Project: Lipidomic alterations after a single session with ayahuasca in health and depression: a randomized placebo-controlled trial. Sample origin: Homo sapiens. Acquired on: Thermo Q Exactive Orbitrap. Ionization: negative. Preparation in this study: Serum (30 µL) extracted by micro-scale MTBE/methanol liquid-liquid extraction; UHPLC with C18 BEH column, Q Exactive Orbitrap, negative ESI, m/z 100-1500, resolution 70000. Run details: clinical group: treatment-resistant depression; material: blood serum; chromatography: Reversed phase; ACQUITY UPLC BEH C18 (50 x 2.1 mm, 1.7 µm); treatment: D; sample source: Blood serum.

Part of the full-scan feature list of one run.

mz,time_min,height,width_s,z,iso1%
301.0774,5.44,1.1e5,9,-,-
169.0170,5.44,9.5e4,19,-,-
257.1032,5.44,9.4e4,28,-,-
372.2753,5.45,3.2e5,5,-,-
471.2816,5.45,2.8e5,12,-,-
445.2568,5.45,2.5e5,7,-,-
245.9969,5.45,2.2e5,13,-,-
467.2862,5.45,2.0e5,23,-,-
221.0666,5.45,1.9e5,8,-,-
207.0121,5.45,1.9e5,10,-,-
257.1396,5.45,1.8e5,8,-,-
470.2605,5.45,1.5e5,11,-,-
157.0057,5.45,1.4e5,7,-,-
131.0713,5.45,1.3e5,24,-,-
377.0047,5.45,1.3e5,5,-,-
327.2541,5.45,1.3e5,12,-,-
301.1660,5.45,1.3e5,12,-,-
403.1973,5.45,1.3e5,12,-,-
283.1916,5.45,1.2e5,9,-,-
403.3058,5.45,1.2e5,4,-,-
183.0331,5.45,1.0e5,12,-,-
209.0043,5.45,1.0e5,128,-,-
303.2330,5.45,8.5e4,9,-,-
239.0597,5.47,5.0e5,10,-,-
289.1658,5.47,4.7e5,18,-,-
585.5098,5.47,4.7e5,6,1,28
132.8678,5.47,3.8e5,24,-,-
613.5406,5.47,3.4e5,7,1,28
437.2759,5.47,2.7e5,7,-,-
369.3008,5.47,2.3e5,6,-,-
430.9911,5.47,2.3e5,7,-,-
144.0454,5.47,2.1e5,50,-,-
227.1288,5.47,1.9e5,4,-,-
337.2363,5.47,1.9e5,21,-,-
173.1182,5.47,1.8e5,9,-,-
315.1450,5.47,1.6e5,7,-,-
168.0197,5.47,1.5e5,31,-,-
127.0764,5.47,1.5e5,12,-,-
299.1494,5.47,1.5e5,15,-,-
168.0302,5.47,1.4e5,14,-,-
140.9723,5.47,1.4e5,18,-,-
223.0283,5.47,1.4e5,6,-,-
271.2280,5.47,1.4e5,19,-,-
285.2072,5.47,1.2e5,9,-,-
141.0921,5.47,1.2e5,11,-,-
413.2198,5.47,1.2e5,12,-,-
113.0608,5.47,1.2e5,38,-,-
248.0799,5.47,1.1e5,32,-,-
155.1077,5.47,1.1e5,12,-,-
187.1340,5.47,1.0e5,16,-,-
204.0264,5.47,9.8e4,65,-,-
816.5759,5.48,4.8e5,6,-,-
591.2793,5.48,4.7e5,8,-,-
507.3541,5.48,4.2e5,7,1,29
280.9741,5.48,3.9e5,12,-,-
490.2499,5.48,3.5e5,7,-,-
265.1480,5.48,3.0e5,7,-,-
661.5256,5.48,3.0e5,4,-,-
513.3027,5.48,2.9e5,9,1,43
381.3375,5.48,2.4e5,9,-,-
593.2774,5.48,2.1e5,7,-,-
387.0269,5.48,2.0e5,8,-,-
483.2625,5.48,1.8e5,8,-,-
531.2844,5.48,1.7e5,7,-,-
390.5019,5.48,1.4e5,5,-,-
357.1921,5.48,1.3e5,8,-,-
271.1188,5.48,1.3e5,9,-,-
203.9827,5.48,1.2e5,6,-,-
219.9991,5.48,9.7e4,54,-,-
540.3212,5.49,5.0e5,12,1,42
198.0481,5.49,1.9e5,16,-,-
203.0297,5.49,1.6e5,14,-,-
229.0445,5.49,1.5e5,9,-,-
227.1653,5.49,1.5e5,49,-,-
336.9096,5.49,1.4e5,16,-,-
318.9955,5.49,1.4e5,8,-,-
246.9943,5.49,9.8e4,12,-,-
355.0108,5.50,4.2e5,9,-,-
401.2176,5.50,1.5e5,15,-,-
331.1762,5.50,1.1e5,20,-,-
285.1345,5.50,8.8e4,6,-,-
496.3133,5.51,1.6e5,12,-,-
375.2935,5.51,1.1e5,24,-,-
178.0954,5.53,1.1e5,12,-,-
141.0114,5.55,2.4e5,21,-,-
125.0431,5.55,9.3e4,92,-,-
125.8998,5.56,1.4e5,5,-,-
146.9721,5.56,8.9e4,4,-,-
364.8891,5.58,4.3e5,116,-,-
660.3495,5.58,1.3e5,9,-,-
330.9562,5.58,1.1e5,12,-,-
148.9701,5.59,2.7e5,114,-,-
290.9059,5.59,8.9e4,20,-,-
564.3300,5.60,1.1e5,4,-,-
259.1552,5.60,9.4e4,19,-,-
532.9815,5.61,1.1e5,75,-,-
361.0120,5.61,1.1e5,72,-,-
217.0890,5.68,1.4e5,36,-,-
121.9441,5.70,3.7e5,116,-,-
146.9612,5.70,1.2e5,11,-,-
543.2293,5.71,8.9e4,9,-,-
415.3065,5.72,3.6e5,7,1,28
312.8990,5.72,1.7e5,92,-,-
146.9598,5.72,1.2e5,12,-,-
393.9049,5.72,1.2e5,18,-,-
216.9160,5.72,1.2e5,8,-,-
276.9313,5.75,1.1e5,53,-,-
217.0861,5.75,1.1e5,7,-,-
490.8731,5.75,9.7e4,21,-,-
355.9779,5.77,3.5e5,114,1,20
469.8853,5.77,1.3e5,68,-,-
357.1919,5.77,9.8e4,19,-,-
360.1931,5.78,1.1e5,7,-,-
125.9002,5.79,1.2e5,22,-,-
141.0112,5.81,2.5e5,21,-,-
200.1738,5.81,9.0e4,42,-,-
142.0121,5.81,8.7e4,19,-,-
372.8657,5.82,8.5e4,14,-,-
141.0626,5.83,1.1e5,9,-,-
140.9735,5.83,1.0e5,15,-,-
366.8859,5.87,2.5e5,113,-,-
523.2560,5.87,1.4e5,7,-,-
217.0893,5.87,1.4e5,9,-,-
447.2706,5.87,1.2e5,7,-,-
237.9505,5.87,9.7e4,114,-,-
425.2761,5.87,8.7e4,7,-,-
111.0200,5.87,8.5e4,16,-,-
689.5580,5.88,3.6e5,5,1,48
421.2993,5.88,1.5e5,7,-,-
319.0337,5.88,9.5e4,15,-,-
257.2396,5.89,1.1e5,31,-,-
178.9632,5.89,1.1e5,32,-,-
136.8630,5.90,9.7e4,44,-,-
194.9281,5.90,9.4e4,63,-,-
123.0564,5.90,9.4e4,35,-,-
371.8683,5.92,1.3e5,120,-,-
591.2797,5.92,9.1e4,22,-,-
223.7983,5.92,8.8e4,27,-,-
279.9180,5.93,1.4e5,10,-,-
253.1446,5.93,8.8e4,31,-,-
259.1188,5.93,8.6e4,10,-,-
256.9194,5.95,1.2e5,30,-,-
140.9862,5.95,8.8e4,37,-,-
173.0454,5.96,8.7e4,10,-,-
278.0007,5.98,2.6e5,116,-,-
415.3065,5.99,4.4e5,8,1,25
146.9612,5.99,8.6e4,6,-,-
225.1133,6.00,9.7e4,20,-,-
221.9994,6.00,9.1e4,71,-,-
147.9630,6.01,1.7e5,111,-,-
140.9128,6.01,1.2e5,63,-,-
375.2935,6.03,1.0e5,78,-,-
348.8757,6.04,1.7e5,117,-,-
217.0899,6.04,1.3e5,6,-,-
316.9248,6.04,8.8e4,7,-,-
211.9314,6.06,8.9e4,24,-,-
142.0121,6.07,1.1e5,101,-,-
412.9503,6.07,8.8e4,10,-,-
373.8975,6.09,1.7e5,112,-,-
141.0112,6.11,2.3e5,18,-,-
480.3094,6.11,1.8e5,6,1,31
309.2799,6.14,3.7e5,7,1,29
257.1031,6.14,9.4e4,54,-,-
219.9775,6.15,2.3e5,84,-,-
176.9810,6.15,9.7e4,78,-,-
344.9989,6.17,9.2e4,120,-,-
141.0118,6.20,2.7e5,24,-,-
604.3618,6.20,1.6e5,10,1,42
442.9797,6.20,1.5e5,21,-,-
366.9935,6.21,1.6e5,118,-,-
175.0975,6.21,8.6e4,101,-,-
112.0016,6.23,8.5e4,8,-,-
125.9001,6.25,1.1e5,12,-,-
346.8786,6.26,3.1e5,115,-,-
146.9612,6.27,8.6e4,6,-,-
242.1762,6.30,2.7e5,10,-,-
538.9986,6.31,1.8e5,78,-,-
117.0558,6.32,9.2e4,48,-,-
142.9098,6.32,9.0e4,29,-,-
141.0116,6.33,2.3e5,14,-,-
216.9889,6.33,1.3e5,94,-,-
591.2804,6.35,1.4e5,8,-,-
619.3000,6.35,1.2e5,13,-,-
838.5599,6.35,1.1e5,55,1,59
513.3029,6.35,9.5e4,15,-,-
165.0408,6.35,9.1e4,16,-,-
145.0870,6.35,9.1e4,86,-,-
508.3572,6.35,8.8e4,10,-,-
146.9598,6.36,1.3e5,32,-,-
271.1189,6.36,1.0e5,73,-,-
268.9014,6.37,2.6e5,119,-,-
216.9156,6.37,1.1e5,15,-,-
364.9281,6.37,9.5e4,32,-,-
433.9554,6.37,9.4e4,106,-,-
186.1136,6.37,8.9e4,39,-,-
336.8938,6.38,9.4e4,113,-,-
283.1916,6.41,8.7e4,44,-,-
190.8946,6.43,1.3e5,112,-,-
275.0263,6.44,8.8e4,35,-,-
141.0114,6.46,2.6e5,24,-,-
130.9922,6.46,1.6e5,108,-,-
141.0626,6.46,1.1e5,35,-,-
219.9991,6.46,9.4e4,19,-,-
136.8630,6.48,1.1e5,58,-,-
149.0607,6.48,9.9e4,52,-,-
217.1081,6.49,1.0e5,41,-,-
476.9847,6.49,1.0e5,69,-,-
430.8355,6.51,1.0e5,43,-,-
378.9852,6.53,9.7e4,13,-,-
202.0292,6.54,3.1e5,7,-,-
146.9719,6.54,1.2e5,65,-,-
580.3619,6.58,1.4e5,10,-,-
279.9179,6.59,3.7e5,7,-,-
186.1136,6.62,8.6e4,38,-,-
442.8665,6.63,1.1e5,39,-,-
141.0610,6.64,1.4e5,129,-,-
217.0901,6.65,1.3e5,24,-,-
289.9087,6.67,1.3e5,101,-,-
183.0331,6.67,8.8e4,26,-,-
302.9990,6.68,1.1e5,76,-,-
112.0016,6.69,8.7e4,62,-,-
248.0799,6.70,1.3e5,20,-,-
311.2956,6.70,1.3e5,10,-,-
140.9735,6.70,1.2e5,5,-,-
285.2074,6.70,1.1e5,20,-,-
274.9622,6.70,9.3e4,51,-,-
117.0557,6.70,8.8e4,13,-,-
287.9115,6.74,2.7e5,116,-,-
125.9002,6.74,1.2e5,18,-,-
194.9281,6.74,1.0e5,20,-,-
140.9863,6.80,1.1e5,19,-,-
394.9812,6.80,1.1e5,99,-,-
234.9758,6.81,1.0e5,77,-,-
490.8733,6.81,8.7e4,9,-,-
140.9718,6.83,1.3e5,13,-,-
407.2652,6.83,9.6e4,11,-,-
197.9631,6.84,1.7e5,39,-,-
242.1762,6.85,3.1e5,9,-,-
301.0108,6.88,1.1e5,42,-,-
229.1444,6.89,9.9e4,41,-,-
543.2296,6.90,8.6e4,7,-,-
141.0116,6.91,2.7e5,34,-,-
117.0558,6.91,8.8e4,75,-,-
412.9503,6.91,8.5e4,23,-,-
295.9203,6.93,1.7e5,78,-,-
141.0627,6.94,1.1e5,4,-,-
329.1607,6.94,1.0e5,69,-,-
569.2222,6.95,8.8e4,12,-,-
334.8967,6.97,2.2e5,116,-,-
290.9058,6.99,9.0e4,30,-,-
174.9924,7.00,1.6e5,125,-,-
465.2728,7.00,1.4e5,12,-,-
365.8887,7.00,1.1e5,34,-,-
530.3017,7.01,1.7e5,12,-,-
297.2799,7.02,2.0e5,13,-,-
712.3356,7.02,1.4e5,8,-,-
480.3096,7.04,1.9e5,10,-,-
385.9705,7.04,1.1e5,26,-,-
636.3494,7.05,4.3e5,11,1,39
141.0113,7.05,2.3e5,18,-,-
171.0663,7.05,8.5e4,73,-,-
467.2863,7.07,1.4e5,25,-,-
403.3065,7.09,2.6e5,7,1,33
548.2575,7.09,1.6e5,54,-,-
216.9195,7.09,1.3e5,21,-,-
146.9597,7.09,1.3e5,8,-,-
141.0626,7.09,1.0e5,7,-,-
223.7983,7.10,8.7e4,61,-,-
303.1450,7.10,8.6e4,15,-,-
225.1133,7.13,8.9e4,24,-,-
271.2281,7.16,8.9e4,33,-,-
217.0902,7.16,8.9e4,12,-,-
465.3423,7.17,1.8e5,6,-,-
465.2732,7.17,1.4e5,5,-,-
146.9721,7.17,1.2e5,39,-,-
492.2468,7.17,1.1e5,23,-,-
276.9430,7.17,1.0e5,109,-,-
817.5804,7.17,9.6e4,6,-,-
423.3845,7.17,8.8e4,7,-,-
597.2177,7.18,1.3e5,21,-,-
624.2362,7.18,1.2e5,44,-,-
188.8976,7.20,2.1e5,111,-,-
270.8986,7.20,1.1e5,25,-,-
259.1553,7.20,9.6e4,46,-,-
209.9690,7.22,4.3e5,114,-,-
424.8565,7.22,8.7e4,29,-,-
122.0329,7.23,9.9e4,20,-,-
337.2361,7.25,9.1e4,13,-,-
141.0115,7.26,2.2e5,11,-,-
391.9082,7.27,5.0e5,114,-,-
412.9504,7.27,1.0e5,7,-,-
163.0401,7.28,9.2e4,115,-,-
125.9001,7.30,1.3e5,53,-,-
315.9273,7.31,2.8e5,117,-,-
248.0800,7.31,1.1e5,25,-,-
146.9595,7.32,1.1e5,4,-,-
178.9632,7.33,1.1e5,89,-,-
131.0713,7.33,9.9e4,42,-,-
141.0628,7.34,8.5e4,7,-,-
689.5576,7.38,2.4e5,8,-,-
476.9844,7.38,9.4e4,5,-,-
257.1032,7.39,8.7e4,30,-,-
141.0114,7.41,2.7e5,24,-,-
129.0193,7.41,9.1e4,55,-,-
539.3450,7.41,9.1e4,13,-,-
491.2445,7.43,4.8e5,10,-,-
490.2498,7.43,3.7e5,10,-,-
619.3002,7.43,2.8e5,9,1,44
513.3027,7.43,2.6e5,8,-,-
282.9712,7.43,1.8e5,13,-,-
317.1606,7.43,1.5e5,24,-,-
158.9889,7.43,1.4e5,12,-,-
171.0200,7.43,1.4e5,13,-,-
431.0291,7.43,1.2e5,9,-,-
231.0873,7.43,1.2e5,12,-,-
302.9990,7.43,1.2e5,15,-,-
327.2546,7.43,1.1e5,4,-,-
382.0293,7.43,1.1e5,10,-,-
542.3004,7.43,1.1e5,5,-,-
173.0454,7.43,8.8e4,27,-,-
591.2799,7.44,4.7e5,9,1,42
445.2573,7.44,2.0e5,10,-,-
531.2840,7.44,1.9e5,9,-,-
227.1290,7.44,1.3e5,10,-,-
389.0762,7.44,1.1e5,4,-,-
246.9943,7.44,1.1e5,8,-,-
479.3229,7.44,9.7e4,18,-,-
301.1657,7.44,9.4e4,77,-,-
187.1340,7.44,9.3e4,70,-,-
223.0281,7.44,8.6e4,29,-,-
417.0962,7.46,3.6e5,5,1,23
369.3009,7.46,1.3e5,10,-,-
216.9165,7.46,1.1e5,32,-,-
229.0444,7.46,1.1e5,7,-,-
139.0230,7.46,1.0e5,13,-,-
209.0043,7.46,1.0e5,7,-,-
165.0408,7.46,1.0e5,13,-,-
417.5471,7.47,3.7e5,9,-,-
400.3068,7.47,2.5e5,7,-,-
417.0893,7.47,2.3e5,9,1,36
378.0583,7.47,1.6e5,10,-,-
139.0070,7.47,1.5e5,9,-,-
319.0340,7.47,1.3e5,13,-,-
202.9970,7.47,1.2e5,5,-,-
423.3848,7.47,1.0e5,13,-,-
375.2935,7.47,1.0e5,18,-,-
415.2345,7.47,9.5e4,11,-,-
301.1290,7.47,8.5e4,15,-,-
541.3231,7.48,2.5e5,10,1,27
417.5555,7.48,2.4e5,6,-,-
104.3319,7.48,2.4e5,7,-,-
430.9913,7.48,2.1e5,8,-,-
318.0368,7.48,1.7e5,8,-,-
243.1601,7.48,1.5e5,10,-,-
492.2470,7.48,1.5e5,13,-,-
515.2995,7.48,1.4e5,9,-,-
185.0277,7.48,1.3e5,8,-,-
300.2626,7.48,1.2e5,13,-,-
216.0044,7.48,1.1e5,36,-,-
412.9811,7.48,1.1e5,5,-,-
255.1237,7.48,1.1e5,18,-,-
169.0170,7.48,1.1e5,9,-,-
145.0870,7.48,1.0e5,25,-,-
229.1080,7.48,1.0e5,7,-,-
287.0445,7.48,1.0e5,11,-,-
445.2425,7.48,9.8e4,21,-,-
431.2290,7.48,9.7e4,15,-,-
213.1135,7.48,9.7e4,6,-,-
452.0727,7.48,9.0e4,11,-,-
593.2772,7.49,2.2e5,11,-,-
140.9732,7.49,1.3e5,9,-,-
281.9740,7.49,1.3e5,8,-,-
483.3102,7.49,1.1e5,7,-,-
303.1450,7.49,9.9e4,15,-,-
234.9758,7.49,9.4e4,10,-,-
514.3050,7.49,8.9e4,8,-,-
381.0325,7.51,1.9e5,9,-,-
639.2643,7.51,1.2e5,10,-,-
375.1661,7.51,1.0e5,19,-,-
325.2383,7.51,9.8e4,7,-,-
155.1077,7.51,9.7e4,56,-,-
163.0400,7.51,9.2e4,31,-,-
343.1762,7.51,9.1e4,11,-,-
122.0248,7.51,8.8e4,14,-,-
496.3134,7.52,2.8e5,12,-,-
510.3286,7.52,2.3e5,10,-,-
252.9787,7.52,1.8e5,129,-,-
239.1288,7.52,1.5e5,21,-,-
276.9432,7.52,1.3e5,4,-,-
408.8702,7.52,1.2e5,21,-,-
127.0765,7.52,1.1e5,15,-,-
204.0264,7.52,1.1e5,21,-,-
572.8047,7.52,1.0e5,74,-,-
217.1080,7.53,1.2e5,5,-,-
141.0625,7.53,1.1e5,7,-,-
382.0127,7.53,1.0e5,29,-,-
375.2023,7.54,1.0e5,17,-,-
233.9785,7.54,9.8e4,123,-,-
141.0243,7.55,1.1e5,9,-,-
276.9313,7.55,9.9e4,13,-,-
